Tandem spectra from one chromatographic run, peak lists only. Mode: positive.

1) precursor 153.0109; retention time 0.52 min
78.9970 22 | 79.0216 12 | 87.9090 7 | 97.0081 100 | 101.0151 31 |
104.9959 17 | 106.9737 10 | 108.9884 8 | 109.0113 7 | 110.0196 11 |
118.0174 7 | 122.9672 6 | 123.0085 26 | 124.9912 10 | 140.9802 28 |
141.0167 22 | 141.9867 8 | 150.9619 6

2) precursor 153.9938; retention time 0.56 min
78.9998 40 | 79.0195 35 | 90.9488 27 | 91.9797 13 | 97.0075 100 |
101.0137 34 | 109.9255 16 | 115.9823 18 | 116.9006 17 | 116.9569 16 |
124.9715 21 | 125.0056 13 | 133.0150 21 | 134.9198 13 | 140.9798 42 |
141.0199 14 | 141.9875 15 | 142.9939 15

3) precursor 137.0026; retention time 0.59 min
76.9637 6 | 76.9982 10 | 77.9883 20 | 86.0039 15 | 86.9926 58 |
90.0022 4 | 95.0082 90 | 95.9987 100 | 97.0042 9 | 103.9908 6 |
104.0143 41 | 113.0186 4 | 116.0076 11 | 118.9475 6 | 120.9603 5 |
125.0123 18

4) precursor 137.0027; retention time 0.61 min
76.9957 8 | 77.9861 40 | 79.0028 8 | 80.0118 5 | 86.0021 18 |
86.9927 35 | 94.8575 5 | 95.0102 100 | 95.9984 88 | 97.0037 8 |
100.9840 5 | 104.0156 41 | 105.0167 8 | 106.9986 6 | 107.9948 7 |
109.9956 9 | 116.0077 15 | 125.0120 9

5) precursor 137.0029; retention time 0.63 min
76.9984 10 | 77.9874 35 | 78.9945 8 | 86.0034 36 | 86.9936 93 |
87.9968 9 | 94.9830 6 | 95.0096 100 | 95.9989 79 | 97.0049 15 |
102.9539 8 | 104.0143 34 | 116.0055 17 | 125.0109 9

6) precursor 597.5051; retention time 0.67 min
136.9746 14 | 154.9859 9 | 170.9539 13 | 172.9966 8 | 229.9215 7 |
245.9445 6 | 442.4884 6 | 442.7236 6 | 451.4869 21 | 472.4997 11 |
507.4990 9 | 519.4932 35 | 528.5001 100 | 529.0007 23 | 529.5007 8 |
537.5041 12 | 545.4924 10 | 565.9659 15

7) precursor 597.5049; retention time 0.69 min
154.9900 11 | 170.9635 13 | 319.9332 9 | 433.9395 7 | 442.4931 8 |
451.4891 11 | 453.9450 8 | 472.4919 8 | 498.4929 10 | 507.4980 13 |
519.4880 22 | 528.5016 100 | 528.7073 8 | 528.9954 24 | 537.4948 10 |
545.4957 7 | 565.9670 16 | 566.9402 11

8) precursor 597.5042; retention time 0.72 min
136.9772 13 | 152.9503 9 | 154.9842 9 | 170.9603 8 | 175.9910 5 |
319.9352 5 | 442.4946 5 | 451.9998 4 | 507.5025 5 | 519.5038 15 |
519.9791 5 | 528.4981 100 | 528.9993 10 | 529.5078 17 | 537.5089 10 |
545.4594 4 | 545.9917 5

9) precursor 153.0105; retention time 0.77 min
78.9965 40 | 79.0188 10 | 88.9902 5 | 90.9799 7 | 97.0083 100 |
100.9951 6 | 101.0131 12 | 104.9956 10 | 108.9923 15 | 109.0137 7 |
110.0194 8 | 118.0177 12 | 122.9698 6 | 123.0068 24 | 138.9976 16 |
140.9841 13 | 141.0162 29 | 141.9885 12

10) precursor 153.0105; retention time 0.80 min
78.9967 49 | 90.9472 9 | 90.9766 16 | 97.0083 100 | 98.0150 8 |
101.0146 44 | 104.9674 12 | 104.9960 18 | 109.0132 8 | 110.0184 24 |
115.0221 8 | 118.0161 19 | 122.9689 12 | 123.0109 19 | 123.9792 10 |
140.9567 9 | 140.9800 13 | 141.0158 27

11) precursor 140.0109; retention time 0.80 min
78.9957 27 | 90.9943 8 | 97.0082 100 | 98.0005 9 | 99.0037 37 |
106.9551 6 | 108.9874 8 | 110.0099 9 | 115.0176 11 | 120.0245 8 |
122.9645 10 | 124.9587 6 | 125.0016 7 | 127.9704 5 | 127.9883 11 |
138.0161 7

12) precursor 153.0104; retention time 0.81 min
74.9287 8 | 78.9978 43 | 88.9944 14 | 90.9497 12 | 97.0077 100 |
101.0137 17 | 104.9937 11 | 106.0029 8 | 108.9899 17 | 109.0147 14 |
110.0183 10 | 115.0181 8 | 118.0164 15 | 123.0095 34 | 132.0150 11 |
140.9800 28 | 141.0152 26 | 141.9891 14

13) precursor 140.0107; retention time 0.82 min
78.9979 30 | 80.9923 33 | 86.0042 23 | 97.0091 100 | 97.9939 51 |
99.0001 99 | 104.0125 17 | 105.9616 9 | 108.9534 27 | 117.0091 12 |
119.0169 22 | 122.9696 25 | 124.9650 15 | 124.9998 14 | 125.9715 69 |
126.9812 18 | 127.9583 16

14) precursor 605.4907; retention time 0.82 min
137.9239 9 | 152.9476 49 | 154.9460 6 | 155.9344 16 | 168.9622 9 |
170.9581 100 | 171.9611 9 | 173.9486 9 | 188.9699 19 | 433.9552 6 |
453.9481 6 | 545.4879 94 | 545.9924 19 | 546.4907 12 | 565.9666 9 |
566.4961 7 | 575.4940 16 | 576.4916 7

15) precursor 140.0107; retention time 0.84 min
78.9951 60 | 79.0216 44 | 80.9890 21 | 97.0062 90 | 97.0674 7 |
99.0042 100 | 109.0004 35 | 109.9771 14 | 110.0065 47 | 117.0134 41 |
118.0151 20 | 122.0209 25 | 122.9706 64 | 124.9670 89 | 125.9732 30

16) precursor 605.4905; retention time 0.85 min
123.9898 8 | 137.9225 10 | 152.9486 54 | 153.9476 9 | 155.9351 18 |
168.9631 9 | 170.9582 100 | 188.9678 21 | 321.9303 8 | 527.4732 8 |
536.4855 8 | 545.4918 88 | 545.9919 18 | 546.4894 13 | 565.9656 7 |
566.4806 7 | 566.9541 7 | 575.4916 13

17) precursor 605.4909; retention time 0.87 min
123.9928 6 | 137.9256 15 | 150.9522 6 | 152.9465 45 | 155.9339 9 |
168.9634 8 | 170.9581 100 | 171.9598 9 | 172.9538 6 | 188.9682 11 |
247.9326 8 | 536.4874 11 | 545.4901 97 | 545.9884 24 | 546.4883 6 |
565.9703 11 | 566.4805 13 | 575.4993 12

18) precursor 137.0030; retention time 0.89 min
76.9973 5 | 77.9884 40 | 78.9970 6 | 86.0027 28 | 86.9925 85 |
95.0090 100 | 96.0000 82 | 97.0063 13 | 99.0026 4 | 104.0144 27 |
108.0145 8 | 116.0065 23 | 134.9255 4

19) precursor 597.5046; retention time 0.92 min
95.0109 4 | 136.9786 9 | 152.9988 5 | 154.9816 6 | 170.9586 11 |
172.9924 4 | 226.9483 4 | 265.9339 5 | 442.5043 8 | 451.4878 10 |
507.4994 10 | 519.4921 17 | 519.7130 7 | 528.4964 100 | 528.9973 14 |
537.5033 15 | 545.4890 11 | 545.9607 8

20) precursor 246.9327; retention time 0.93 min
90.9046 12 | 108.9135 7 | 109.9787 6 | 125.0023 17 | 140.9954 11 |
141.0175 8 | 143.0119 44 | 143.9832 38 | 151.9739 7 | 153.8950 29 |
159.0078 100 | 168.9167 32 | 168.9915 32 | 171.9058 42 | 171.9780 11 |
186.9281 65 | 187.0037 80 | 189.9147 11

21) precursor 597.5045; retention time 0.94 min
152.9487 8 | 154.9911 6 | 170.9596 9 | 172.9964 15 | 299.9230 6 |
319.9330 6 | 395.9918 6 | 442.4912 7 | 451.4892 14 | 498.4964 15 |
507.5028 11 | 519.4908 34 | 519.7083 6 | 519.7495 7 | 528.4982 100 |
528.9966 28 | 537.5043 10 | 565.9533 8

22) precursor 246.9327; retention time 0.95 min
90.9033 14 | 99.0034 8 | 108.9151 12 | 125.0029 13 | 125.9729 11 |
126.9226 7 | 140.9965 11 | 143.0126 36 | 143.9839 20 | 153.8944 37 |
159.0078 100 | 168.9171 28 | 168.9937 30 | 171.9052 26 | 186.9285 52 |
187.0021 28 | 189.9162 13 | 204.9354 5

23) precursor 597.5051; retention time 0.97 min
95.0114 6 | 136.9755 7 | 154.9854 6 | 170.9574 13 | 172.9944 8 |
336.9484 4 | 442.4915 9 | 451.4951 8 | 507.9894 6 | 519.4947 34 |
519.7254 7 | 520.0048 8 | 528.4982 100 | 528.9996 13 | 537.5004 10 |
545.4971 8 | 545.9899 7 | 565.9539 8

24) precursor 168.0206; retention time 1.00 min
88.0148 14 | 88.9699 11 | 92.9940 10 | 97.0042 12 | 100.0017 89 |
101.0014 32 | 101.9984 55 | 102.9705 23 | 108.0171 100 | 109.0088 69 |
110.0124 24 | 111.0053 19 | 120.9816 16 | 137.0161 12 | 138.0178 56 |
138.9934 13 | 139.0170 12 | 152.0014 9

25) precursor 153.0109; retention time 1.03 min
71.0070 8 | 71.9270 9 | 78.9982 40 | 88.9934 15 | 97.0074 100 |
101.0147 23 | 104.9943 35 | 109.0098 33 | 110.0201 36 | 118.0158 16 |
123.0067 33 | 125.9555 14 | 132.0126 33 | 139.0055 11 | 140.9793 33 |
141.0185 20 | 141.9838 16 | 150.9658 10

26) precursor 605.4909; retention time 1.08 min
137.9226 8 | 152.9482 52 | 154.9465 6 | 155.9342 16 | 168.9646 8 |
170.9587 100 | 171.9561 8 | 173.9458 10 | 188.9688 21 | 247.9323 13 |
265.9378 5 | 321.9312 9 | 536.4856 11 | 545.4902 85 | 545.9904 24 |
546.4877 9 | 566.4844 10 | 575.4894 20

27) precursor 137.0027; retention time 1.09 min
71.0056 6 | 77.9876 29 | 86.0023 26 | 86.9230 8 | 86.9931 100 |
95.0100 100 | 95.9996 73 | 96.9949 8 | 100.9927 18 | 102.9576 11 |
104.0143 48 | 104.9990 8 | 107.0015 12 | 108.0082 8 | 116.0091 10 |
117.9984 7 | 125.0130 11 | 127.0075 8

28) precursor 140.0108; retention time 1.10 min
78.9958 29 | 80.9911 59 | 89.9962 22 | 97.0071 91 | 99.0050 100 |
101.9967 42 | 105.9637 16 | 106.9636 14 | 115.0179 16 | 122.9842 19 |
124.9664 38 | 125.0028 14

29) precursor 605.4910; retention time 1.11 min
137.9240 16 | 152.9493 44 | 155.9361 24 | 168.9622 19 | 170.9585 100 |
188.9688 14 | 247.9327 8 | 431.9479 5 | 433.9502 6 | 536.4842 9 |
545.4892 85 | 545.9435 5 | 545.9920 19 | 546.4931 11 | 565.9698 6 |
566.4911 6 | 575.4953 16 | 576.4986 6

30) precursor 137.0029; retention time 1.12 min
69.9896 8 | 77.9883 35 | 78.0128 7 | 78.9930 10 | 83.9623 6 |
86.0021 27 | 86.9937 67 | 94.9854 9 | 95.0092 99 | 95.0716 6 |
95.9986 100 | 97.0051 7 | 99.0029 6 | 100.0006 7 | 104.0145 47 |
105.0039 7 | 107.1075 8 | 108.9942 6

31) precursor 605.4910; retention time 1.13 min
137.9258 6 | 152.9471 47 | 155.9343 13 | 168.9634 9 | 170.9580 100 |
171.9617 6 | 173.9466 13 | 188.9647 14 | 247.9336 10 | 489.4830 5 |
536.4781 8 | 544.4895 5 | 545.4889 84 | 545.9874 19 | 565.9648 11 |
566.4907 17 | 575.4913 10 | 575.9955 7

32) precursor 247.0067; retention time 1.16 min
78.9982 5 | 90.9042 33 | 108.9163 13 | 125.0055 13 | 126.9260 5 |
140.9964 17 | 143.0117 63 | 143.9843 43 | 153.8954 47 | 159.0063 77 |
168.9187 29 | 168.9915 45 | 171.9048 33 | 172.9087 5 | 186.9290 94 |
187.0017 100 | 189.9168 8 | 193.9630 7

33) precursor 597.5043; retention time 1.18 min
136.9771 15 | 154.9844 16 | 170.9597 18 | 247.9314 12 | 319.9427 7 |
321.9262 10 | 451.4905 11 | 454.9434 8 | 498.4962 14 | 519.4934 44 |
528.4974 100 | 529.0025 12 | 529.4848 8 | 537.5087 10 | 540.0097 11 |
545.4814 13 | 545.9571 7 | 566.8817 7

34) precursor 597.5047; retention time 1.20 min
125.9956 6 | 136.9771 10 | 154.9847 12 | 170.9560 13 | 175.9887 6 |
247.9361 8 | 248.9146 7 | 395.4701 9 | 451.4936 9 | 507.4964 8 |
519.4875 17 | 520.0004 11 | 528.4936 100 | 528.9896 11 | 529.4976 8 |
537.5079 11 | 545.9694 7 | 565.9642 11

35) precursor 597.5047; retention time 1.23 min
136.9763 8 | 154.9834 14 | 170.9602 13 | 172.9934 10 | 317.9345 9 |
395.4832 12 | 451.4968 16 | 463.4935 8 | 498.4962 10 | 507.5159 13 |
519.4982 13 | 519.6801 10 | 520.0034 6 | 528.4992 100 | 528.9975 48 |
530.4868 7 | 545.9497 12 | 565.9577 15

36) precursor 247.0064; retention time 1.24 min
87.9080 7 | 90.8865 8 | 90.8986 8 | 125.0022 23 | 140.9996 27 |
143.0127 60 | 143.9846 42 | 153.8943 31 | 153.9748 11 | 159.0070 100 |
168.9191 48 | 168.9926 43 | 171.9049 36 | 185.0089 12 | 186.9287 76 |
187.0027 96 | 189.9148 16 | 204.9337 8

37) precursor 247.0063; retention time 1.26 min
90.9041 7 | 91.0540 5 | 108.9113 5 | 109.9821 7 | 122.1344 5 |
125.0005 11 | 140.9974 16 | 143.0139 51 | 143.9838 36 | 153.8941 11 |
159.0068 100 | 168.9190 29 | 168.9943 16 | 171.9042 36 | 186.9286 57 |
187.0017 46 | 189.9140 14 | 204.9434 5

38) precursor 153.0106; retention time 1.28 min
78.9966 81 | 88.9917 21 | 90.9826 19 | 97.0074 100 | 101.0139 37 |
104.9959 28 | 105.9667 11 | 109.0108 10 | 110.0199 30 | 118.0172 38 |
122.9655 15 | 123.0109 17 | 123.9376 16 | 132.0140 22 | 139.0001 14 |
141.0157 43 | 141.9891 12 | 150.9672 10

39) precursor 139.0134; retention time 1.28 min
75.9526 8 | 77.9801 10 | 78.9968 58 | 79.0188 18 | 86.0031 8 |
87.9909 9 | 88.9907 16 | 92.9869 13 | 95.0097 10 | 97.0080 100 |
97.9940 9 | 99.0066 18 | 102.9966 19 | 104.9589 15 | 115.0168 17 |
118.0219 7 | 122.9688 16 | 125.9573 8

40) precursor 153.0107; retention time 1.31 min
76.9645 8 | 78.9953 18 | 90.9765 12 | 97.0081 100 | 99.0137 5 |
101.0128 12 | 104.9971 21 | 109.0136 29 | 109.9987 8 | 110.0177 8 |
115.0176 9 | 120.9863 8 | 123.0074 19 | 124.9672 6 | 125.0018 6 |
137.0227 6 | 140.9806 20 | 141.0133 21

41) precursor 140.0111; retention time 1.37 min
78.9877 17 | 79.0219 7 | 90.9915 7 | 97.0077 100 | 99.0036 40 |
108.9927 6 | 109.0107 14 | 110.0105 8 | 110.9850 20 | 124.9671 22 |
125.9692 6 | 135.9536 10

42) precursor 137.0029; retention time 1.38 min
69.9895 4 | 77.9877 12 | 84.9030 4 | 86.0009 30 | 86.9935 52 |
88.0019 16 | 95.0099 100 | 95.9996 67 | 101.9980 10 | 103.9931 5 |
104.0150 24 | 108.9631 6 | 116.0069 10

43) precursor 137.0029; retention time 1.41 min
71.9299 6 | 74.0862 5 | 76.9972 8 | 77.9883 26 | 78.9869 5 |
86.0040 37 | 86.0621 7 | 86.9934 49 | 87.9943 7 | 95.0094 100 |
95.9989 67 | 96.9891 4 | 99.0068 4 | 104.0148 37 | 104.8457 6 |
106.9946 5 | 125.0114 6 | 126.0103 5

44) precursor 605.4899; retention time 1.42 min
95.0091 5 | 137.9224 13 | 152.9484 46 | 155.9346 15 | 170.9593 100 |
171.9570 7 | 173.9450 8 | 188.9687 13 | 247.9366 6 | 321.9274 12 |
527.4771 7 | 545.4899 51 | 545.9932 23 | 546.4868 10 | 565.9546 6 |
566.4841 6 | 575.5005 14 | 575.9926 8

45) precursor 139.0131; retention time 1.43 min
78.9973 18 | 79.0229 5 | 86.9946 5 | 88.9907 9 | 95.9974 4 |
97.0085 100 | 97.9960 6 | 99.0029 8 | 101.9919 9 | 109.9666 7 |
114.9642 5 | 115.0256 9 | 118.0170 6 | 122.9674 15 | 123.9785 15 |
124.9639 5 | 125.9554 4

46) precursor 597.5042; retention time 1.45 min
154.9895 10 | 170.9611 16 | 172.9981 8 | 188.9640 7 | 245.9341 8 |
395.4857 7 | 472.4858 7 | 498.5010 10 | 507.5004 13 | 519.4942 19 |
519.9998 7 | 528.5004 100 | 529.0023 18 | 529.4927 6 | 537.5161 8 |
545.9630 13 | 565.9631 10 | 566.9511 8

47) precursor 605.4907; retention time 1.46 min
137.9254 9 | 150.9505 6 | 152.9472 50 | 155.9365 12 | 168.9581 7 |
170.9585 100 | 188.9691 15 | 319.9379 7 | 527.4695 8 | 536.4800 9 |
544.4935 8 | 545.4901 66 | 545.9939 23 | 546.4919 12 | 565.9741 9 |
566.4783 8 | 566.9790 6 | 575.4899 13

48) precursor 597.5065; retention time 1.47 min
95.0065 8 | 154.9854 22 | 170.9567 10 | 237.9810 8 | 395.4842 17 |
451.4966 30 | 498.5034 14 | 507.4997 23 | 519.4962 37 | 519.9919 8 |
528.4934 100 | 529.0018 38 | 529.4972 16 | 537.5017 29 | 545.4965 8 |
545.9534 11 | 565.9482 10 | 566.9454 8

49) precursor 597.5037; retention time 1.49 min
136.9863 8 | 247.9364 8 | 266.9243 7 | 424.6567 8 | 443.9958 8 |
451.4964 13 | 472.4951 11 | 498.4963 13 | 498.5315 8 | 498.9899 8 |
519.4893 54 | 528.4982 100 | 529.0001 23 | 529.4933 9 | 537.5122 22 |
538.0089 9 | 545.9592 8 | 565.9659 13

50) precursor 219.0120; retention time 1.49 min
87.9063 6 | 88.9938 7 | 97.0079 6 | 111.0166 6 | 122.9857 7 |
125.9715 12 | 134.9568 21 | 137.9435 6 | 140.9971 16 | 143.9850 55 |
147.0531 9 | 156.9705 10 | 157.0125 10 | 158.9530 7 | 158.9816 8 |
159.0070 100 | 202.0485 7 | 219.0125 15

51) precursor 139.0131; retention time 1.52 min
72.9392 5 | 77.9875 5 | 78.9944 36 | 79.0155 10 | 88.9902 14 |
90.9788 5 | 91.0030 6 | 95.9986 6 | 97.0082 100 | 99.0060 6 |
100.9988 5 | 102.9994 6 | 103.9801 5 | 104.0129 9 | 116.8699 8 |
120.9917 8 | 122.9733 17

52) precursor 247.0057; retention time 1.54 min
79.0219 9 | 90.9008 7 | 108.9144 7 | 125.0021 18 | 126.9272 17 |
140.9981 19 | 143.0128 46 | 143.9848 42 | 153.8930 21 | 159.0077 100 |
166.0623 5 | 168.9186 25 | 168.9914 42 | 171.9057 34 | 186.9274 61 |
187.0018 53 | 189.9175 7 | 204.9354 17

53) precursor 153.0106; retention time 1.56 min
78.9968 28 | 86.9914 5 | 90.9504 6 | 97.0089 100 | 101.0160 12 |
104.9961 16 | 106.9665 9 | 109.0156 6 | 110.0173 42 | 117.9172 5 |
118.0162 21 | 122.9710 9 | 132.0145 5 | 138.9690 9 | 139.0004 7 |
140.9805 14 | 150.9646 6

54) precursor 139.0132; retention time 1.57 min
78.9971 35 | 88.9634 5 | 89.9843 8 | 90.9502 5 | 97.0077 100 |
97.9940 8 | 101.9926 5 | 104.9561 13 | 109.0093 14 | 118.0153 24 |
120.9930 5 | 122.9695 11 | 124.9643 6 | 135.9860 6 | 136.9634 7

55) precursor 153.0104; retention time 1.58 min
72.9361 10 | 78.9975 40 | 79.0186 22 | 97.0077 100 | 104.9539 8 |
104.9958 9 | 106.9744 8 | 108.9907 14 | 109.0124 16 | 110.0200 20 |
122.9699 16 | 123.0107 39 | 138.9994 9 | 140.9796 19 | 141.0136 24 |
141.9830 18 | 143.9659 7 | 150.9636 14

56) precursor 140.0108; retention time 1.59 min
78.9505 8 | 78.9941 13 | 79.0216 11 | 81.0011 9 | 86.9938 12 |
97.0067 100 | 98.0024 12 | 99.0037 80 | 101.9927 20 | 109.9384 10 |
110.9826 10 | 115.0207 9 | 122.0236 6 | 122.9870 9 | 123.9699 11 |
124.9659 16 | 126.9795 8

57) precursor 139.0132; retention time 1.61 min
78.9971 24 | 85.9548 5 | 86.9915 4 | 88.9885 8 | 95.0085 7 |
95.9977 8 | 97.0085 100 | 104.0163 5 | 104.9583 5 | 108.9891 7 |
109.0151 6 | 118.0167 11 | 122.9703 9 | 123.9809 7 | 127.0032 4 |
127.9697 8

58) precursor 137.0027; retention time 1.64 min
69.9879 7 | 73.9802 6 | 77.0008 10 | 77.9882 34 | 86.0034 36 |
86.9932 71 | 87.9310 7 | 87.9994 7 | 92.9951 6 | 95.0098 100 |
95.9992 94 | 97.0082 12 | 99.0055 10 | 104.0144 38 | 108.0105 18 |
108.0605 5 | 113.0054 6 | 116.0063 12

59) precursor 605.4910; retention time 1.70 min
137.9228 14 | 152.9496 61 | 168.9615 11 | 170.9579 100 | 171.9609 8 |
175.9882 9 | 188.9682 23 | 247.9340 8 | 299.9305 9 | 536.4825 16 |
537.4919 9 | 545.4924 77 | 545.9589 8 | 545.9942 18 | 565.9716 20 |
566.4769 11 | 575.4632 9 | 575.4923 12

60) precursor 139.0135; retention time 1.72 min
78.9967 33 | 79.0206 5 | 80.9932 5 | 85.9970 6 | 86.0326 5 |
87.9997 4 | 94.9898 4 | 97.0072 100 | 104.9590 11 | 118.0155 4 |
122.9669 9

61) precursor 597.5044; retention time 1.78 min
95.0101 6 | 136.9743 6 | 137.9276 5 | 154.9868 10 | 303.1065 5 |
319.9304 6 | 339.9380 6 | 413.9352 5 | 442.4915 6 | 499.0009 6 |
507.4985 15 | 519.4927 20 | 528.4966 100 | 529.0042 35 | 537.5006 16 |
538.0028 7 | 545.9613 11 | 565.9752 10

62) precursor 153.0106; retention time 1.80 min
76.9622 8 | 78.9962 20 | 79.0196 11 | 90.9463 8 | 90.9784 19 |
97.0080 100 | 101.0136 19 | 104.9578 10 | 104.9954 11 | 108.9902 21 |
109.0120 13 | 110.0252 11 | 118.0162 16 | 123.0089 43 | 139.0015 11 |
140.9788 21 | 141.0157 32 | 141.9889 13

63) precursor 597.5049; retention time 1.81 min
136.9767 7 | 137.0619 8 | 173.0036 8 | 247.9311 8 | 311.1111 62 |
312.1185 7 | 376.0814 5 | 386.4758 6 | 442.4969 13 | 497.5721 5 |
498.5090 6 | 507.4982 11 | 519.4863 17 | 519.9993 17 | 528.4977 100 |
529.0026 35 | 537.5092 5 | 565.9622 8

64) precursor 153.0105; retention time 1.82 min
72.9397 8 | 74.9304 6 | 78.9972 55 | 90.9794 11 | 97.0078 100 |
101.0138 16 | 108.9909 16 | 109.0101 7 | 118.0160 19 | 122.9665 8 |
123.0094 14 | 124.9991 11 | 138.0301 8 | 139.0039 14 | 140.9806 32 |
141.0172 25 | 141.9826 6 | 150.9641 6

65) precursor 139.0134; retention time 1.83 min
78.9969 28 | 79.0225 4 | 86.9934 8 | 90.9838 7 | 97.0066 100 |
99.0069 7 | 104.0158 5 | 104.9573 9 | 109.0124 9 | 118.0168 10 |
125.0114 5

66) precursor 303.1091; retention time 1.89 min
119.0021 37 | 122.0361 25 | 133.0275 39 | 135.0414 18 | 137.0173 57 |
146.9965 23 | 153.0578 100 | 155.0226 34 | 161.0583 18 | 163.0387 75 |
165.0170 42 | 167.0726 49 | 168.0457 31 | 183.0685 83 | 193.0499 29 |
206.0595 28 | 213.0780 26 | 224.9938 26

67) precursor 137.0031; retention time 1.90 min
74.0132 6 | 76.9978 6 | 77.9874 22 | 85.9811 4 | 86.0031 31 |
86.9931 62 | 87.9960 7 | 92.9348 5 | 95.0092 100 | 95.9989 82 |
96.8642 5 | 102.9537 6 | 104.0150 56 | 107.9400 6 | 108.0135 8 |
116.0058 13 | 118.9446 5 | 125.0106 11

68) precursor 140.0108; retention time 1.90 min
79.0008 24 | 88.9867 13 | 97.0079 100 | 98.0026 12 | 99.0043 86 |
101.9921 9 | 103.9834 11 | 104.9542 10 | 117.0145 17 | 117.9672 7 |
119.0106 9 | 120.9791 6 | 122.9526 10 | 123.9767 6 | 124.9751 23 |
125.9757 8 | 126.9994 8 | 127.9865 9

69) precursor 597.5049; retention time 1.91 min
136.9718 19 | 154.9850 6 | 170.9512 6 | 175.9912 6 | 372.0128 6 |
395.4874 11 | 442.4900 16 | 451.4973 19 | 454.9341 6 | 480.4819 6 |
498.4689 6 | 507.4924 14 | 519.4924 44 | 519.9882 7 | 528.4974 100 |
529.0032 31 | 529.4981 12 | 537.5042 26

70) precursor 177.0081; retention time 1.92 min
76.9987 8 | 77.9860 6 | 86.0032 49 | 86.9963 27 | 95.0089 100 |
96.0074 40 | 97.0066 10 | 99.0004 7 | 104.0157 53 | 105.0132 16 |
116.0072 22 | 117.0037 26 | 118.0020 18 | 125.0115 11 | 126.0086 5 |
146.0062 8 | 147.0063 11 | 174.9886 5

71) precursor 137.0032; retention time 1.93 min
69.9893 5 | 76.9991 9 | 77.9869 42 | 78.9933 5 | 86.0004 28 |
86.9939 87 | 87.9993 11 | 95.0090 100 | 95.9991 85 | 97.0039 13 |
104.0148 57 | 107.0041 5 | 108.0145 5 | 116.0053 12 | 117.0045 4 |
118.0012 6 | 120.9648 8 | 125.0076 5

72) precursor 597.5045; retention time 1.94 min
154.9860 9 | 170.9612 11 | 172.9979 10 | 188.9825 6 | 247.9346 6 |
321.9249 8 | 395.4870 12 | 451.4980 6 | 453.9564 9 | 498.4895 9 |
507.5078 11 | 519.4864 28 | 528.4958 100 | 528.9969 23 | 529.4937 8 |
537.5123 7 | 545.9647 11 | 565.9671 12

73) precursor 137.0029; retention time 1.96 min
77.9856 6 | 86.0053 9 | 86.9942 100 | 87.0410 6 | 87.9990 4 |
91.0729 6 | 95.0096 82 | 95.9992 65 | 97.0017 9 | 101.0008 5 |
104.0143 26 | 106.9969 7 | 108.0121 15 | 116.0062 17 | 122.9724 4 |
125.0142 6

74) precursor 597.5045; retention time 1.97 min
95.0105 9 | 154.9855 9 | 155.9332 10 | 170.9591 8 | 172.9959 10 |
247.9370 9 | 395.4850 6 | 433.7536 6 | 451.5020 11 | 498.4765 6 |
507.5037 9 | 519.4990 26 | 519.9999 7 | 528.4987 100 | 528.9984 35 |
529.4950 6 | 537.5046 7 | 566.9380 8

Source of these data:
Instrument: Maxis II HD Bruker q-TOF
Run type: standard
Project: NIH NPAC ACONN Natural Products 2179 Standards analyzed by untargeted LC-MS/MS in positive ion mode part 2
Repository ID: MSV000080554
